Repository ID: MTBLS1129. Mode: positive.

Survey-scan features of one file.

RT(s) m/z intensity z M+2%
248 709.839 8.8e4 - -
248 708.649 8.4e4 - -
248 708.847 7.1e4 - -
248 596.193 5.5e4 - -
248 710.831 5.4e4 - -
248 882.539 5.1e4 2 -
248 718.841 4.8e4 1 -
248 893.544 4.8e4 2 -
248 591.530 4.8e4 - -
248 717.853 4.8e4 - -
248 591.362 4.7e4 3 -
248 598.869 4.5e4 - -
249 601.708 1.6e5 - -
249 602.538 1.0e5 - -
249 601.542 9.8e4 3 -
249 718.445 8.9e4 - -
249 600.883 8.7e4 3 -
249 602.049 8.5e4 1 -
249 718.645 7.8e4 - -
249 717.449 7.3e4 - -
249 717.655 7.1e4 - -
249 726.461 6.8e4 - -
249 602.369 6.4e4 3 -
249 727.444 6.2e4 1 -
249 606.202 6.1e4 1 -
249 600.712 5.9e4 - -
249 718.246 5.4e4 - -
249 602.872 5.4e4 - -
249 719.439 5.0e4 - -
249 903.562 5.0e4 - -
249 904.549 4.6e4 2 -
249 719.639 4.5e4 - -
249 598.697 4.4e4 3 -
249 727.650 4.2e4 - -
249 609.046 1.5e5 - -
249 608.219 1.1e5 3 -
249 609.874 9.5e4 3 -
249 615.566 9.1e4 2 -
249 615.730 8.5e4 - -
249 608.878 8.4e4 3 -
249 609.704 8.0e4 3 -
249 727.248 7.6e4 - -
249 609.379 7.6e4 - -
249 617.376 7.4e4 - -
249 608.057 6.8e4 3 -
249 726.256 6.4e4 - -
249 736.252 5.8e4 1 -
249 610.703 5.3e4 1 -
249 903.315 4.9e4 2 -
249 727.048 4.8e4 1 -
249 728.242 4.7e4 - -
249 605.557 4.6e4 - -
249 623.719 1.2e5 - -
249 617.213 1.0e5 - -
249 616.217 9.4e4 3 -
249 736.054 5.9e4 1 -
249 735.061 5.3e4 - -
249 744.854 5.2e4 1 -
249 735.265 5.0e4 - -
249 617.547 4.8e4 - -
249 915.558 4.5e4 2 -
249 613.712 4.5e4 - -
249 615.895 4.4e4 - -
249 735.853 4.3e4 - -
249 914.318 4.3e4 2 -
249 620.216 4.3e4 1 -
250 616.380 1.2e5 3 -
250 623.889 1.1e5 - -
250 623.063 1.1e5 2 -
250 624.065 7.8e4 - -
250 622.900 7.4e4 - -
250 624.546 7.3e4 3 -
250 623.227 5.9e4 3 -
250 743.869 5.4e4 - -
250 744.069 5.2e4 - -
250 624.382 5.2e4 3 -
250 745.057 5.2e4 1 -
250 753.868 4.7e4 - -
250 624.220 4.5e4 - -
250 622.728 4.3e4 - -
250 630.232 7.8e4 3 -
250 631.887 7.3e4 3 -
250 630.892 6.7e4 3 -
250 630.070 4.5e4 3 -
250 752.672 4.3e4 - -
250 752.871 4.3e4 - -
250 631.056 9.8e4 3 -
250 638.397 8.7e4 3 -
250 637.575 7.3e4 2 -
250 637.738 7.2e4 - -
250 639.224 6.6e4 1 31
250 638.228 6.2e4 2 -
250 753.666 5.2e4 1 -
250 762.671 5.1e4 - -
250 761.677 4.7e4 - -
250 639.392 4.6e4 - -
250 761.481 4.5e4 - -
250 762.468 4.4e4 1 -
250 549.773 4.2e4 - -
251 645.734 8.2e4 - -
251 645.079 6.6e4 - -
251 652.249 5.0e4 3 -
251 645.568 4.8e4 3 -
251 646.069 4.7e4 3 -
251 644.908 4.3e4 3 -
251 556.775 4.3e4 - -
251 653.070 6.0e4 3 -
251 660.407 5.4e4 3 -
251 659.586 5.3e4 2 -
251 568.785 5.1e4 - -
251 659.753 4.8e4 - -
251 667.916 4.7e4 2 -
251 568.638 4.6e4 - -
251 667.092 4.2e4 - -
251 661.238 4.2e4 2 -
252 667.747 5.2e4 3 -
252 574.935 4.7e4 - -
256 246.244 1.5e5 - -
257 435.167 1.4e5 1 47
257 187.125 6.7e4 1 5
259 261.110 4.5e4 - -
264 261.110 1.2e5 1 -
271 214.919 8.7e5 - -
271 84.960 7.8e5 - -
271 232.930 8.7e4 - -
280 158.154 1.1e5 1 -
294 274.273 5.4e5 1 -
295 230.246 5.2e4 1 -
297 290.267 9.5e4 1 2
301 214.920 9.2e5 1 -
301 84.960 7.9e5 - -
304 125.987 1.7e5 - -
305 288.291 5.3e4 1 -
307 242.285 2.1e5 1 -
320 387.321 5.3e4 1 3
327 459.245 7.8e5 1 2
327 475.221 1.7e5 1 7
329 413.337 6.8e4 1 3
330 302.304 4.6e4 - -
331 214.919 8.2e5 1 -
331 84.960 7.2e5 - -
331 232.929 8.4e4 - -
331 214.089 4.8e4 - -
332 318.300 7.5e4 1 -
337 354.284 9.6e4 1 -
337 359.239 7.7e4 1 2
337 337.104 1.2e5 1 2
337 468.310 1.2e5 1 3
341 494.322 4.3e4 1 4
343 282.281 2.2e5 1 -
346 452.278 1.4e5 1 3
348 494.326 6.5e5 1 2
348 266.638 1.0e5 2 -
348 104.106 7.7e4 1 -
348 516.306 4.4e4 1 -
349 372.309 2.5e5 1 2
351 299.219 7.7e4 1 2
354 520.338 8.2e4 1 4
357 398.326 1.1e5 1 3
357 482.321 7.5e4 1 3
360 478.294 2.2e5 1 3
360 502.292 1.5e5 1 6
361 214.919 8.3e5 1 -
361 84.960 6.5e5 - -
361 520.341 1.3e6 1 2
361 544.341 2.1e5 1 -
361 542.322 1.5e5 1 -
361 104.106 1.1e5 1 -
361 520.572 5.1e4 1 -
362 279.647 1.7e5 2 -
367 424.342 1.4e5 1 3
368 508.341 5.1e4 1 3
370 104.106 5.8e4 1 -
370 496.339 5.6e5 1 2
370 267.648 8.3e4 2 -
370 518.322 6.8e4 1 -
376 269.210 1.1e5 1 -
376 752.515 6.9e4 1 8
376 313.236 3.9e5 1 1
377 357.261 7.4e4 1 -
377 454.295 6.6e5 1 2
377 708.487 1.7e5 1 6
377 246.623 6.0e4 2 -
377 476.274 6.0e4 1 -
377 436.282 5.6e4 1 3
377 335.278 5.1e4 - -
378 664.462 2.8e5 1 5
378 669.418 5.1e4 1 6
379 518.322 1.7e6 1 2
379 267.648 1.0e6 2 -
379 496.567 4.2e5 1 -
379 515.317 3.1e5 2 -
379 580.292 1.8e5 - -
379 496.745 1.6e5 1 -
379 496.854 1.3e5 1 -
379 478.330 8.3e4 1 -
379 518.555 7.9e4 1 -
379 459.249 7.1e4 1 3
379 497.963 5.0e4 - -
379 991.668 4.6e4 1 -
